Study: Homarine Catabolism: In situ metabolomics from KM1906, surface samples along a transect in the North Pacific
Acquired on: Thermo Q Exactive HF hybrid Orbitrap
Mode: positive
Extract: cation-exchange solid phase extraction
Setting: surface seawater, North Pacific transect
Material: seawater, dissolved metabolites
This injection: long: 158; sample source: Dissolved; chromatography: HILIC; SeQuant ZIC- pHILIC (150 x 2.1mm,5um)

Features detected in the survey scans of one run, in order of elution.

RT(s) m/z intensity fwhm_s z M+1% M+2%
348 127.125 2.8e4 12 - - -
348 186.185 2.7e4 22 - - -
348 124.039 2.5e4 19 - - -
348 126.066 2.3e4 5 - - -
348 106.066 2.0e4 21 - - -
349 290.269 5.3e4 467 - - -
349 144.081 3.3e4 46 - - -
349 109.076 3.2e4 23 - - -
349 113.060 2.5e4 17 - - -
349 60.058 1.8e4 6 - - -
349 70.041 1.8e4 15 - - -
349 63.064 1.7e4 20 - - -
350 91.042 4.1e4 31 - - -
350 206.140 3.6e4 23 - - -
350 121.072 3.3e4 21 - - -
350 200.071 3.0e4 14 - - -
350 274.122 2.9e4 18 - - -
350 127.050 2.8e4 17 - - -
350 194.997 2.1e4 13 - - -
350 216.092 1.8e4 6 - - -
350 104.037 1.5e4 11 - - -
351 288.289 3.4e4 56 - - -
351 120.056 3.3e4 20 - - -
351 114.066 3.1e4 23 - - -
351 343.154 2.6e4 19 - - -
351 105.070 2.5e4 10 - - -
351 227.201 2.4e4 11 - - -
351 428.276 2.0e4 20 - - -
351 251.223 1.9e4 25 - - -
351 154.123 1.6e4 17 - - -
352 108.045 2.6e4 16 - - -
353 313.143 8.6e4 494 - - -
353 343.295 5.6e4 158 - - -
353 169.122 3.0e4 19 - - -
353 243.207 2.6e4 30 - - -
353 104.107 2.3e4 24 - - -
353 137.107 2.1e4 15 - - -
353 213.065 2.0e4 17 - - -
353 218.936 2.0e4 10 - - -
353 213.093 2.0e4 19 - - -
353 128.143 1.7e4 7 - - -
353 188.071 1.5e4 10 - - -
354 398.374 3.5e4 19 - - -
354 199.054 2.5e4 14 - - -
354 198.128 2.2e4 74 - - -
354 114.105 2.1e4 34 - - -
354 709.514 1.8e4 14 - - -
354 71.050 1.8e4 6 - - -
354 334.310 1.7e4 41 - - -
355 163.050 7.3e4 36 - - -
355 355.368 3.2e4 6 - - -
355 128.107 2.6e4 12 - - -
355 140.143 2.4e4 21 - - -
355 536.166 2.3e4 46 - - -
355 105.034 2.2e4 10 - - -
355 227.294 2.1e4 11 - - -
355 339.088 2.0e4 16 - - -
355 225.134 2.0e4 62 - - -
355 384.145 2.0e4 18 - - -
355 111.081 1.7e4 49 - - -
355 179.064 1.7e4 74 - - -
355 139.112 1.7e4 24 - - -
355 401.887 1.6e4 9 - - -
355 164.035 1.6e4 11 - - -
356 140.959 4.4e4 34 - - -
356 226.211 1.7e4 5 - - -
356 482.405 1.6e4 19 - - -
357 102.067 5.5e4 25 - - -
357 199.049 2.4e4 36 - - -
357 127.125 2.3e4 8 - - -
357 136.062 1.6e4 8 - - -
357 533.280 1.5e4 6 - - -
358 324.217 2.7e4 47 - - -
358 113.071 2.0e4 11 - - -
358 246.243 1.5e4 5 - - -
359 115.076 2.0e4 66 - - -
359 227.290 2.1e4 16 - - -
360 273.253 1.8e4 60 - - -
360 185.154 1.5e4 6 - - -
361 128.131 7.3e4 8 - - -
361 318.300 1.9e4 20 - - -
361 130.065 1.8e4 59 - - -
361 158.096 1.6e4 31 - - -
362 316.188 1.9e4 33 - - -
362 180.982 1.8e4 45 - - -
362 84.045 1.5e4 7 - - -
363 82.053 3.8e4 147 - - -
364 195.027 6.5e4 26 - - -
364 244.263 3.0e4 53 - - -
364 143.107 1.8e4 59 - - -
364 230.085 1.5e4 47 - - -
364 275.277 1.5e4 7 - - -
365 186.196 2.6e4 37 - - -
365 160.133 1.7e4 28 - - -
365 170.154 1.6e4 63 - - -
365 358.234 1.5e4 9 - - -
366 371.327 1.9e4 42 - - -
366 200.968 1.9e4 6 - - -
366 146.081 1.8e4 24 - - -
367 148.112 2.9e4 22 - - -
367 111.044 1.5e4 7 - - -
368 144.066 1.9e4 67 - - -
368 197.128 1.6e4 8 - - -
369 359.205 1.9e4 14 - - -
369 356.279 1.8e4 50 - - -
369 133.063 1.7e4 32 - - -
369 137.107 1.6e4 31 - - -
370 384.358 3.4e4 111 - - -
370 289.248 2.5e4 24 - - -
370 288.253 2.0e4 14 - - -
370 209.154 1.8e4 57 - - -
371 188.032 2.6e4 36 - - -
371 401.887 1.6e4 25 - - -
371 182.118 1.5e4 28 - - -
372 202.180 3.2e4 35 - - -
373 98.060 2.0e4 31 - - -
373 181.014 1.9e4 17 - - -
373 229.199 1.5e4 7 - - -
373 65.027 1.7e4 22 - - -
373 106.066 1.5e4 23 - - -
373 456.883 1.5e4 13 - - -
374 264.159 2.5e4 38 - - -
374 211.096 1.8e4 10 - - -
374 149.117 1.6e4 19 - - -
375 129.102 1.9e4 74 - - -
375 338.056 1.8e4 39 - - -
375 156.102 1.7e4 69 - - -
376 132.066 1.9e4 47 - - -
376 141.983 1.8e4 40 - - -
377 189.066 5.0e4 49 - - -
377 126.055 4.7e4 38 - - -
377 478.865 2.9e4 26 - - -
377 239.128 2.2e4 28 - - -
377 73.065 1.9e4 66 - - -
377 278.202 1.7e4 32 - - -
378 211.108 5.2e4 48 - - -
378 105.034 2.2e4 80 - - -
378 160.023 1.7e4 30 - - -
379 367.332 1.7e4 13 - - -
379 709.515 1.5e4 13 - - -
380 475.297 1.7e4 33 - - -
380 432.238 1.5e4 31 - - -
381 171.102 2.3e4 44 - - -
381 399.891 2.0e4 21 - - -
381 382.877 1.5e4 27 - - -
381 552.871 1.5e4 20 - - -
382 297.042 1.5e4 5 - - -
383 166.050 6.2e4 44 - - -
383 182.104 1.7e4 25 - - -
385 148.039 3.1e4 37 - - -
386 141.066 2.1e4 24 - - -
386 198.149 2.0e4 75 - - -
386 200.968 1.8e4 22 - - -
386 181.061 1.7e4 32 - - -
386 153.127 1.6e4 8 - - -
387 193.134 2.8e4 59 - - -
387 148.097 1.6e4 21 - - -
387 227.289 1.6e4 22 - - -
388 240.142 6.1e4 193 - - -
388 327.078 1.5e4 23 - - -
389 114.055 1.8e4 43 - - -
389 460.269 1.5e4 42 - - -
390 217.061 2.0e4 50 - - -
390 122.060 1.8e4 72 - - -
390 194.997 1.7e4 50 - - -
390 211.083 1.7e4 23 - - -
390 136.076 1.6e4 37 - - -
390 342.202 1.6e4 14 - - -
390 186.092 1.5e4 12 - - -
390 184.038 1.5e4 13 - - -
391 217.159 1.5e4 8 - - -
392 142.086 2.0e4 38 - - -
392 125.096 1.9e4 44 - - -
392 136.112 1.6e4 31 - - -
392 179.045 1.5e4 24 - - -
393 141.034 8.6e4 31 - - -
394 259.169 1.5e4 37 - - -
395 98.091 3.0e4 7 - - -
396 142.004 1.5e4 12 - - -
396 216.159 1.5e4 29 - - -
397 185.154 1.8e4 37 - - -
397 284.295 1.6e4 37 - - -
397 306.181 1.6e4 8 - - -
399 468.973 3.7e4 13 - - -
399 84.058 3.1e4 92 - - -
399 180.102 2.0e4 40 - - -
399 112.112 1.7e4 45 - - -
399 109.065 1.5e4 36 - - -
400 457.069 3.3e4 26 - - -
401 154.050 4.3e4 43 - - -
401 121.040 1.9e4 32 - - -
401 523.921 1.6e4 9 - - -
401 148.087 1.5e4 14 - - -
401 113.060 1.5e4 5 - - -
402 202.144 1.5e4 46 - - -
403 139.112 2.2e4 58 - - -
403 133.097 1.9e4 19 - - -
403 165.091 1.8e4 5 - - -
404 181.015 1.5e4 20 - - -
405 269.057 6.4e4 22 - - -
405 492.048 2.4e4 17 - - -
405 138.091 1.9e4 14 - - -
405 126.074 1.8e4 80 - - -
405 153.066 1.7e4 7 - - -
405 261.955 1.6e4 20 - - -
405 330.958 1.6e4 21 - - -
406 168.065 1.7e4 11 - - -
406 213.113 1.6e4 40 - - -
406 202.108 1.6e4 26 - - -
407 180.066 2.0e4 28 - - -
407 71.050 1.7e4 11 - - -
408 153.077 1.9e4 68 - - -
408 114.105 1.6e4 41 - - -
409 285.973 3.2e4 30 - - -
409 212.165 2.0e4 19 - - -
409 227.286 1.7e4 45 - - -
409 185.117 1.6e4 38 - - -
410 256.165 3.3e4 69 - - -
410 137.107 1.9e4 22 - - -
410 111.044 1.7e4 19 - - -
411 336.326 6.9e4 39 - - -
411 223.084 2.7e4 31 - - -
411 98.090 2.1e4 6 - - -
411 273.253 1.9e4 6 - - -
411 234.134 1.8e4 45 - - -
411 198.113 1.7e4 29 - - -
411 601.898 1.5e4 28 - - -
412 133.105 2.8e4 60 - - -
413 162.112 3.2e4 34 - - -
413 98.090 2.4e4 4 - - -
413 251.985 1.9e4 70 - - -
413 248.186 1.6e4 8 - - -
413 136.076 1.5e4 8 - - -
414 239.128 2.3e4 45 - - -
414 493.327 1.7e4 12 - - -
415 149.117 2.1e4 21 - - -
415 138.091 1.7e4 16 - - -
415 416.373 1.6e4 28 - - -
416 118.052 7.3e4 8 - - -
416 106.066 2.0e4 17 - - -
416 164.067 1.7e4 8 - - -
416 160.097 1.7e4 67 - - -
416 110.072 4.0e4 25 - - -
416 85.051 3.4e4 19 - - -
416 120.056 3.1e4 20 - - -
416 111.067 2.8e4 55 - - -
416 124.039 2.7e4 16 - - -
416 123.117 2.3e4 18 - - -
416 123.055 2.1e4 73 - - -
416 120.081 2.0e4 4 - - -
416 113.079 1.9e4 10 - - -
416 105.070 1.9e4 29 - - -
416 84.045 1.9e4 11 - - -
416 128.144 1.5e4 50 - - -
417 128.070 3.4e4 24 - - -
417 204.065 3.0e4 27 - - -
417 243.055 2.4e4 62 - - -
417 137.057 2.0e4 6 - - -
417 73.040 2.0e4 19 - - -
417 113.060 1.9e4 19 - - -
418 178.050 3.7e4 26 - - -
418 84.056 3.0e4 22 - - -
418 183.102 1.5e4 32 - - -
419 155.089 2.1e4 15 - - -
419 226.211 2.1e4 43 - - -
419 167.005 1.9e4 8 - - -
419 230.916 1.9e4 5 - - -
420 113.071 2.2e4 64 - - -
420 230.175 1.7e4 68 - - -
420 334.310 1.6e4 15 - - -
420 240.232 1.6e4 26 - - -
420 216.123 1.6e4 19 - - -
421 154.086 2.7e4 34 - - -
421 153.091 2.5e4 22 - - -
421 130.065 2.2e4 11 - - -
421 251.223 2.1e4 38 - - -
421 371.327 1.9e4 22 - - -
421 202.144 1.7e4 13 - - -
421 185.117 1.6e4 13 - - -
422 103.051 2.0e4 19 - - -
422 258.039 2.0e4 17 - - -
422 242.223 1.9e4 6 - - -
422 129.139 1.9e4 42 - - -
422 127.112 1.6e4 8 - - -
422 115.050 1.5e4 6 - - -
423 294.076 8.7e4 35 - - -
423 98.090 3.1e4 9 - - -
423 244.118 2.1e4 38 - - -
423 340.155 1.8e4 15 - - -
423 214.984 1.7e4 15 - - -
423 123.991 1.6e4 10 - - -
424 189.066 6.5e4 19 - - -
424 234.185 4.1e4 193 - - -
424 401.887 2.5e4 26 - - -
424 142.004 1.8e4 26 - - -
424 166.975 1.7e4 6 - - -
424 140.082 1.6e4 16 - - -
425 160.023 2.4e4 29 - - -
425 177.066 2.4e4 7 - - -
425 226.107 1.9e4 7 - - -
426 141.066 1.6e4 11 - - -
427 138.066 2.6e4 26 - - -
427 159.030 2.6e4 25 - - -
427 142.086 1.7e4 16 - - -
427 112.087 3.6e4 28 - - -
427 330.264 2.3e4 28 - - -
427 121.101 1.5e4 11 - - -
428 126.128 1.5e4 46 - - -
429 148.097 3.1e4 23 - - -
429 208.934 3.0e4 33 - - -
429 188.128 2.6e4 7 - - -
429 71.069 2.5e4 69 - - -
429 180.102 2.1e4 6 - - -
429 240.918 2.1e4 12 - - -
429 164.067 2.0e4 5 - - -
429 170.118 2.0e4 44 - - -
429 168.065 1.9e4 15 - - -
429 170.154 1.9e4 13 - - -
429 164.971 1.8e4 27 - - -
430 116.127 3.8e4 14 - - -
430 101.108 3.2e4 71 - - -
430 208.181 3.1e4 28 - - -
430 382.877 2.3e4 23 - - -
430 160.097 2.1e4 9 - - -
430 132.121 2.1e4 20 - - -
430 168.946 2.1e4 14 - - -
430 173.128 1.9e4 5 - - -
430 80.948 1.8e4 6 - - -
431 123.041 2.6e4 16 - - -
431 123.117 2.2e4 6 - - -
431 178.123 2.1e4 88 - - -
431 112.112 1.8e4 21 - - -
432 199.127 5.2e4 15 - - -
432 67.042 3.5e4 19 - - -
432 552.871 3.0e4 17 - - -
432 249.123 2.9e4 16 - - -
432 136.112 2.1e4 6 - - -
433 115.948 5.4e4 20 - - -
433 163.001 4.1e4 20 - - -
433 251.223 2.6e4 9 - - -
433 95.019 2.5e4 17 - - -
434 103.087 5.5e4 48 - - -
434 100.040 3.4e4 12 - - -
434 164.136 3.3e4 35 - - -
434 90.916 3.3e4 15 - - -
434 150.964 3.1e4 5 - - -
434 169.122 3.1e4 14 - - -
434 97.017 2.9e4 35 - - -
434 117.102 2.4e4 10 - - -
434 230.916 2.1e4 10 - - -
434 126.091 1.7e4 82 - - -
435 181.140 3.0e4 7 - - -
435 140.959 2.6e4 25 - - -
435 156.991 2.6e4 30 - - -
435 322.910 2.5e4 6 - - -
435 75.094 2.5e4 21 - - -
436 142.080 7.0e4 8 - - -
436 353.936 2.8e4 7 - - -
436 126.066 2.8e4 30 - - -
437 261.121 8.9e4 141 - - -
437 104.968 3.7e4 16 - - -
437 135.102 3.1e4 27 - - -
437 199.049 2.2e4 7 - - -
437 152.071 6.4e4 31 - - -
437 219.048 4.9e4 29 - - -
437 69.045 4.5e4 26 - - -
437 155.107 2.7e4 37 - - -
437 106.948 2.6e4 18 - - -
437 63.064 2.5e4 28 - - -
437 198.149 2.4e4 5 - - -
437 151.112 2.4e4 44 - - -
437 145.994 2.2e4 15 - - -
438 100.937 8.0e4 23 - - -
438 312.040 6.1e4 21 - - -
438 187.126 3.2e4 41 - - -
438 107.061 2.2e4 6 - - -
438 192.123 2.0e4 8 - - -
439 180.380 4.5e4 23 - - -
439 172.097 3.8e4 19 - - -
439 108.081 3.7e4 34 - - -
439 118.420 3.2e4 5 - - -
439 97.065 2.8e4 93 - - -
440 111.081 2.4e4 15 - - -
441 140.045 8.6e4 27 - - -
441 242.125 4.3e4 25 - - -
441 259.997 3.8e4 9 - - -
441 123.924 2.1e4 17 - - -
442 227.283 5.1e4 31 - - -
442 181.646 4.8e4 21 - - -
442 171.138 4.7e4 15 - - -
442 144.077 3.6e4 6 - - -
442 211.108 3.2e4 38 - - -
442 135.011 2.4e4 19 - - -
443 164.092 4.7e4 22 - - -
443 136.994 4.2e4 21 - - -
443 186.953 3.9e4 64 - - -
443 101.108 3.8e4 29 - - -
443 150.027 3.2e4 51 - - -
444 169.072 4.3e4 24 - - -
444 195.088 4.0e4 79 - - -
